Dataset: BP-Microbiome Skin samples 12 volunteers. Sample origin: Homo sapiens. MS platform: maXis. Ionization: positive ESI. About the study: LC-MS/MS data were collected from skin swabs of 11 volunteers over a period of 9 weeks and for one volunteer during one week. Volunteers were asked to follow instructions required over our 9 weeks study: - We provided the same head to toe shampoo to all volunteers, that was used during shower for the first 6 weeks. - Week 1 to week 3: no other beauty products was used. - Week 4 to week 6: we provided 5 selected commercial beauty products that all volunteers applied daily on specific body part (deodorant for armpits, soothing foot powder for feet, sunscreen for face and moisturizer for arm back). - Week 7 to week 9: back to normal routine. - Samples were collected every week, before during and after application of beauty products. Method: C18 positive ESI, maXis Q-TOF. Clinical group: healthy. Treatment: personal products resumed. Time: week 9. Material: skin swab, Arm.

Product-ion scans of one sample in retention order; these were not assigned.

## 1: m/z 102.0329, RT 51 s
79.017 59, 88.023 61, 90.528 100, 97.028 46, 99.529 62

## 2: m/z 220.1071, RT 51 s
82.065 26, 95.059 48, 99.948 27, 100.075 22, 111.077 24, 120.084 25, 133.072 18, 149.103 20, 157.072 18, 173.001 19, 173.130 18, 176.119 100, 177.127 22, 179.040 19, 201.123 35, 204.092 21, 205.108 19, 220.111 65

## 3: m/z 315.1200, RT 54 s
117.898 5, 149.058 100, 159.990 16, 177.093 39, 183.109 36, 217.122 38, 227.148 31, 235.069 52, 256.149 52, 267.913 28, 278.135 11, 299.005 16, 299.307 41, 315.116 43

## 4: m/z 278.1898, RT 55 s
97.028 64, 101.062 63, 117.064 77, 117.127 20, 149.023 55, 170.998 66, 177.093 66, 179.091 100, 189.015 41, 191.084 72, 205.088 69, 215.144 77, 217.093 48, 219.143 49, 232.907 76, 251.080 58, 260.203 52, 278.189 45

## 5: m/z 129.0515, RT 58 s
91.960 69, 111.071 100, 129.048 90

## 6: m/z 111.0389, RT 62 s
78.000 93, 87.004 79, 89.120 56, 92.986 73, 96.011 83, 97.024 48, 99.014 58, 100.035 95, 105.015 100

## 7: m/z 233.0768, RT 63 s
111.050 59, 146.043 83, 165.048 41, 173.121 82, 187.025 72, 190.952 84, 199.094 100, 199.925 87, 215.085 55, 216.048 56, 217.105 100, 218.113 45, 233.076 52

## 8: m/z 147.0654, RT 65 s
101.059 40, 111.045 21, 113.055 18, 118.062 34, 128.018 18, 129.054 100, 129.075 20, 130.060 10, 147.067 52

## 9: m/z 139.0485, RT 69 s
84.958 56, 102.971 100, 120.062 19, 120.980 41, 121.027 25, 122.044 40, 139.051 94

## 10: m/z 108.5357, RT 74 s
86.511 48, 87.005 55, 90.945 30, 98.512 100

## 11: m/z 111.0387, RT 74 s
87.005 39, 88.022 47, 96.015 52, 99.014 100

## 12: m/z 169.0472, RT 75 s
93.874 22, 113.938 12, 120.898 2, 141.051 29, 150.090 21, 151.093 24, 169.044 100

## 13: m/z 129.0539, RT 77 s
86.104 90, 87.925 10, 101.056 73, 111.042 79, 111.969 100, 129.051 60

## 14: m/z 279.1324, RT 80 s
114.051 31, 114.100 39, 116.070 57, 120.077 49, 136.078 38, 142.047 33, 157.027 41, 189.066 40, 218.108 49, 225.139 33, 227.916 40, 233.125 50, 234.024 41, 243.913 52, 256.968 27, 261.079 28, 261.150 50, 279.136 100

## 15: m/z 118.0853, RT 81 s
116.967 12, 117.965 19, 118.086 100, 118.159 7

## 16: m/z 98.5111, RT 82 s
88.022 51, 90.522 100, 96.157 14, 98.510 95

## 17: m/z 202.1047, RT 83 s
114.051 50, 118.064 43, 125.062 37, 140.971 60, 141.959 100, 151.113 46, 152.951 33, 159.967 81, 178.976 64, 181.038 70, 181.804 19, 186.074 34, 187.095 56, 187.961 39

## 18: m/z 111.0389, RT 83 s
87.000 59, 90.897 49, 97.032 77, 99.013 100, 105.013 94, 111.037 81

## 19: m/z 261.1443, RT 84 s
111.955 57, 116.871 95, 130.048 51, 132.097 62, 132.113 71, 165.133 92, 183.106 63, 196.887 80, 197.772 100, 200.130 72, 207.134 75, 245.096 98, 251.034 66, 257.998 78, 259.098 85

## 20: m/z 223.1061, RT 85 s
113.962 43, 119.080 59, 120.087 100, 139.073 54, 166.084 43, 177.104 56, 177.896 77, 177.983 27, 182.080 55, 182.982 96, 183.058 64, 183.987 52, 187.019 56, 205.105 53, 223.105 52

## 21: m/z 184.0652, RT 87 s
97.968 62, 98.057 29, 99.042 32, 100.073 36, 112.965 27, 113.960 50, 125.063 32, 130.968 56, 131.975 36, 139.075 24, 141.954 69, 156.144 29, 159.969 100, 161.968 27, 166.121 25, 167.016 24, 167.108 28, 177.985 25

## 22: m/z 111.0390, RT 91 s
87.002 98, 89.945 12, 96.007 54, 97.024 47, 98.884 13, 99.011 100, 99.079 13, 111.042 45

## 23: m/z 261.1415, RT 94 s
86.097 21, 130.886 20, 130.904 7, 132.101 28, 142.052 22, 143.108 18, 144.126 22, 159.094 18, 166.205 20, 183.133 28, 243.137 15, 243.230 23, 244.112 19, 244.898 22, 245.063 18, 245.089 18, 245.132 21, 261.141 100

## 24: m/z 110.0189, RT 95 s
87.003 43, 88.024 40, 96.015 36, 97.011 35, 99.011 100, 99.068 29

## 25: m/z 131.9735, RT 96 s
88.024 45, 94.983 7, 109.025 46, 113.964 100, 117.051 34, 120.023 41, 122.039 37, 131.973 57

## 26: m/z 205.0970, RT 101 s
91.049 18, 145.089 26, 146.062 87, 151.071 30, 163.078 37, 170.056 57, 181.949 36, 188.069 100, 189.076 27, 189.129 37, 205.094 62

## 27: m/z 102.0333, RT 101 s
84.961 100, 88.022 46, 97.026 80

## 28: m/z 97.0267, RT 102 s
97.005 100, 97.026 34

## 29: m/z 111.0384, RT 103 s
87.002 73, 87.031 9, 87.978 28, 97.024 94, 98.856 22, 99.012 36, 99.139 28, 108.019 100

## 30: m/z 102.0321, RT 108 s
79.016 50, 84.959 42, 88.022 100, 97.026 42

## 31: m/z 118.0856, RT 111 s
106.018 42, 118.086 100

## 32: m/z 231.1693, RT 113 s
132.099 25, 170.113 22, 173.108 29, 185.167 33, 193.123 30, 195.100 33, 197.012 37, 212.087 32, 231.171 100

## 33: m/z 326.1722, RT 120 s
109.075 53, 110.072 36, 139.049 36, 139.073 26, 154.072 25, 156.079 25, 177.037 33, 205.130 34, 221.139 32, 230.890 32, 232.103 36, 249.081 26, 263.784 28, 264.088 34, 264.175 43, 282.180 49, 283.204 38, 326.169 100

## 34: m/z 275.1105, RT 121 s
118.086 48, 129.066 49, 132.074 35, 147.076 35, 152.136 54, 154.983 38, 169.121 35, 179.067 37, 184.074 38, 188.073 43, 198.055 53, 205.102 39, 213.125 40, 218.084 35, 219.107 35, 240.146 38, 258.161 81, 275.107 100

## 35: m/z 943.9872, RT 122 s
228.979 31, 278.105 43, 306.079 22, 317.126 30, 338.941 25, 368.158 24, 370.129 20, 494.981 27, 506.015 28, 521.247 23, 536.981 23, 539.592 25, 590.983 24, 642.120 27, 784.242 26, 816.659 25, 817.784 33, 943.991 100

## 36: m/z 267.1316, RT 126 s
120.082 27, 121.081 27, 131.084 29, 133.065 28, 135.100 19, 202.109 34, 210.968 21, 226.923 24, 243.072 14, 243.110 22, 248.925 14, 249.135 22, 250.823 10, 251.147 24, 267.134 100

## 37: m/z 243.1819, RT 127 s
86.099 17, 102.091 17, 103.098 20, 119.045 21, 123.122 19, 128.106 18, 139.071 12, 154.008 16, 158.055 18, 159.091 17, 178.974 14, 183.995 12, 185.089 15, 201.195 12, 207.143 15, 219.973 15, 225.085 15, 243.183 100

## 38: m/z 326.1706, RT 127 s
112.085 83, 183.112 59, 208.105 66, 209.127 68, 234.858 58, 247.093 68, 251.087 54, 265.145 100, 272.154 46, 277.916 43, 278.182 54, 280.098 47, 285.144 44, 289.048 60, 307.092 54, 313.008 55, 324.260 57, 326.167 82

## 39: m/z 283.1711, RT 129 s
103.070 73, 136.074 70, 139.059 66, 149.098 66, 156.079 66, 165.089 67, 177.109 70, 178.166 100, 185.078 69, 203.071 64, 205.133 99, 209.075 79, 211.202 96, 247.084 88, 247.118 90, 253.079 66, 257.054 75, 265.145 94

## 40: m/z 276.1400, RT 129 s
116.032 100, 129.061 50, 130.047 49, 136.109 45, 147.078 58, 162.041 98, 163.045 55, 168.079 41, 184.072 48, 202.090 47, 226.080 50, 230.115 48, 230.150 56, 257.148 73, 257.250 39, 258.119 50, 274.204 50, 276.139 68

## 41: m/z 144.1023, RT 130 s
84.957 52, 85.961 44, 128.983 27, 144.100 100

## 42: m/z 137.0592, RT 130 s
118.960 39, 137.059 100

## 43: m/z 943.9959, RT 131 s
217.087 35, 227.106 26, 285.164 26, 309.210 33, 335.011 27, 337.289 40, 414.122 23, 418.157 26, 440.163 30, 501.155 27, 550.890 31, 594.240 32, 688.132 33, 713.025 33, 753.248 24, 803.295 26, 879.142 34, 943.990 100

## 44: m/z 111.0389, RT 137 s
87.005 100, 97.033 33, 98.029 20, 99.010 23

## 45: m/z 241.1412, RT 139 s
86.097 52, 116.963 47, 120.928 26, 123.111 43, 147.086 50, 151.078 56, 165.107 36, 167.103 43, 189.028 36, 194.141 59, 197.126 100, 201.048 43, 205.082 45, 222.113 34, 223.148 41, 224.016 12, 225.050 60, 225.121 38

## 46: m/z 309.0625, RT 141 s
97.011 15, 121.040 15, 123.082 13, 129.053 14, 159.081 14, 195.967 14, 199.097 15, 213.084 15, 234.996 14, 249.132 15, 257.098 14, 267.045 16, 273.224 14, 276.989 18, 277.132 15, 291.127 18, 307.176 16, 309.062 100

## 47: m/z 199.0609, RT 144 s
123.038 44, 139.047 54, 140.050 71, 141.048 46, 151.042 52, 155.041 59, 155.067 100, 157.087 50, 157.119 60, 158.005 37, 178.020 47, 181.089 19, 181.156 24, 182.037 8, 199.064 54

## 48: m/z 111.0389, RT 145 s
79.018 100, 87.003 99, 87.909 79, 88.008 62, 99.011 100, 99.064 14

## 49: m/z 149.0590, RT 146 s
108.056 51, 113.985 12, 122.020 31, 130.964 37, 133.134 38, 149.057 100

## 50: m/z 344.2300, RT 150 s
82.063 46, 88.043 54, 89.066 57, 129.096 45, 140.069 50, 163.070 53, 165.097 44, 168.143 45, 181.046 84, 209.076 52, 211.078 51, 211.107 51, 239.094 61, 243.147 51, 254.136 46, 275.998 47, 290.026 65, 327.203 100

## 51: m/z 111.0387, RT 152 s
80.943 26, 88.019 35, 88.032 33, 96.007 87, 97.026 63, 99.011 100, 99.036 21, 100.061 35, 111.040 45

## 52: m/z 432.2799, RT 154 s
89.058 33, 162.913 20, 173.082 17, 177.115 25, 179.128 17, 219.125 16, 233.122 21, 241.081 17, 297.128 16, 303.081 15, 317.030 16, 325.184 16, 327.191 15, 342.144 15, 415.254 97, 416.257 33, 417.262 17, 432.285 100

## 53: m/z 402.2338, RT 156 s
87.041 57, 91.072 43, 93.069 43, 97.024 47, 104.068 63, 137.059 54, 139.047 44, 140.065 100, 147.064 49, 158.120 43, 170.121 51, 177.122 73, 239.128 44, 244.118 44, 257.102 47, 259.027 51, 379.094 55, 385.216 46

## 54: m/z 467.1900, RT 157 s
123.043 33, 154.131 25, 159.091 27, 162.069 28, 165.018 34, 177.063 59, 178.071 27, 245.010 30, 273.056 28, 273.079 29, 281.140 40, 295.120 26, 311.276 40, 361.026 28, 448.233 37, 450.171 28, 464.287 31, 467.187 100

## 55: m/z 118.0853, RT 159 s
99.006 15, 118.085 100

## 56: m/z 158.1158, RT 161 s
86.095 100, 139.963 31, 158.119 73

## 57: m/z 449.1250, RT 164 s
97.005 41, 99.083 16, 100.085 16, 129.053 17, 135.017 16, 177.065 100, 181.057 19, 231.051 23, 246.076 17, 259.162 16, 271.164 15, 273.064 57, 274.071 24, 277.122 23, 279.124 19, 303.116 18, 369.204 18, 449.127 71

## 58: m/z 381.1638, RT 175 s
99.040 24, 121.041 47, 122.039 20, 164.110 21, 169.116 22, 177.059 22, 179.120 27, 207.064 39, 303.148 22, 312.084 21, 323.147 28, 327.130 26, 345.188 21, 346.142 25, 349.183 21, 352.085 25, 357.191 23, 381.164 100

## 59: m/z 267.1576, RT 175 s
97.063 29, 111.029 25, 125.060 27, 173.061 24, 175.109 28, 190.153 23, 191.106 46, 203.069 39, 206.051 31, 213.018 33, 216.765 29, 231.159 27, 242.896 30, 249.112 26, 250.137 25, 251.126 45, 251.188 46, 267.155 100

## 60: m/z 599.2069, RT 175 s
127.040 39, 144.068 31, 179.072 34, 199.180 35, 205.050 49, 215.068 40, 239.100 42, 267.120 47, 270.082 38, 284.111 45, 335.153 31, 339.172 34, 387.074 31, 470.036 32, 484.655 37, 533.100 31, 557.878 41, 599.212 100

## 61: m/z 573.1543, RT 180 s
137.066 25, 151.079 24, 177.067 100, 191.083 29, 245.119 23, 249.114 23, 282.111 23, 287.074 31, 301.098 65, 327.105 26, 357.163 37, 361.167 38, 393.108 23, 411.065 24, 463.135 59, 464.154 23, 541.301 26, 573.149 97

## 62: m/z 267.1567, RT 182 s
100.037 14, 105.033 16, 121.022 19, 131.071 18, 169.119 14, 182.993 21, 183.052 17, 205.119 14, 206.917 16, 233.119 21, 233.156 14, 242.896 16, 248.107 17, 249.107 15, 249.130 16, 251.122 15, 251.175 18, 267.155 100

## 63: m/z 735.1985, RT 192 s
176.087 15, 177.068 100, 179.070 25, 245.826 19, 255.051 20, 256.059 15, 269.093 17, 335.197 15, 365.189 15, 392.699 15, 395.210 17, 445.166 15, 475.119 24, 545.199 18, 545.204 24, 546.227 15, 547.177 22, 735.195 45

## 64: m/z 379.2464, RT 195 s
131.073 100, 133.087 57, 193.048 49, 210.115 57, 215.121 51, 244.171 51, 264.172 61, 271.076 56, 284.990 51, 325.177 52, 340.213 50, 351.719 55, 362.215 82, 362.247 69, 363.307 57, 364.240 50, 371.238 49, 373.199 57

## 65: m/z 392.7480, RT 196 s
89.058 100, 133.086 98, 142.088 51, 146.094 46, 168.102 49, 177.114 73, 180.076 45, 199.119 56, 216.996 58, 221.140 84, 295.140 53, 304.371 45, 323.190 52, 347.145 52, 374.087 51, 375.225 58, 384.231 79, 391.179 47

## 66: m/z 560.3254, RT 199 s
89.064 49, 137.108 46, 161.063 54, 173.080 90, 177.111 46, 182.075 46, 217.106 54, 239.149 48, 261.130 100, 262.133 82, 297.168 63, 305.156 88, 361.177 61, 373.156 47, 393.210 88, 405.198 46, 554.320 48, 560.327 90

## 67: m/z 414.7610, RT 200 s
86.097 47, 89.057 77, 123.076 56, 133.084 100, 144.030 53, 167.069 53, 181.083 55, 183.098 58, 188.103 55, 199.122 53, 219.095 51, 221.141 49, 235.000 52, 243.149 50, 285.064 52, 334.157 50, 354.199 53, 397.714 50

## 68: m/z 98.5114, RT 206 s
80.993 48, 90.524 52, 98.514 100

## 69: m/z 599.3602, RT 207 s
89.060 63, 133.086 92, 153.056 39, 195.124 72, 239.150 48, 256.178 44, 327.200 52, 344.224 48, 349.185 56, 391.201 44, 435.227 51, 438.229 58, 476.296 49, 523.276 42, 567.300 67, 574.838 100, 575.334 66, 597.356 50

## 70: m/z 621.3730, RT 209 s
109.026 57, 153.053 100, 164.146 57, 239.147 67, 300.199 59, 327.205 59, 371.226 94, 388.264 81, 393.206 72, 437.236 51, 476.310 52, 479.233 62, 479.301 52, 523.282 57, 525.272 54, 575.883 49, 596.835 92, 602.310 56

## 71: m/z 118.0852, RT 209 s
98.951 5, 118.085 100

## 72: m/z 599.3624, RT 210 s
133.086 100, 173.132 48, 175.070 47, 177.077 59, 178.111 42, 217.117 45, 233.083 43, 239.149 42, 275.140 46, 317.149 57, 336.651 51, 349.181 52, 425.248 43, 454.221 49, 463.262 56, 518.156 47, 570.153 44, 574.832 82

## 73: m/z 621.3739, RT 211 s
109.027 36, 133.085 78, 154.057 39, 171.061 36, 177.111 100, 209.110 45, 241.108 40, 288.964 38, 325.170 43, 344.225 57, 345.225 36, 415.130 53, 417.212 37, 425.220 41, 523.267 41, 567.297 76, 587.264 41, 621.376 70

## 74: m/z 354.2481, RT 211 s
99.044 39, 104.080 37, 109.062 34, 129.089 37, 147.103 42, 148.105 33, 153.091 33, 175.128 34, 175.149 36, 208.165 36, 233.025 29, 293.180 30, 323.080 41, 332.216 33, 334.237 31, 339.187 33, 352.203 30, 354.247 100
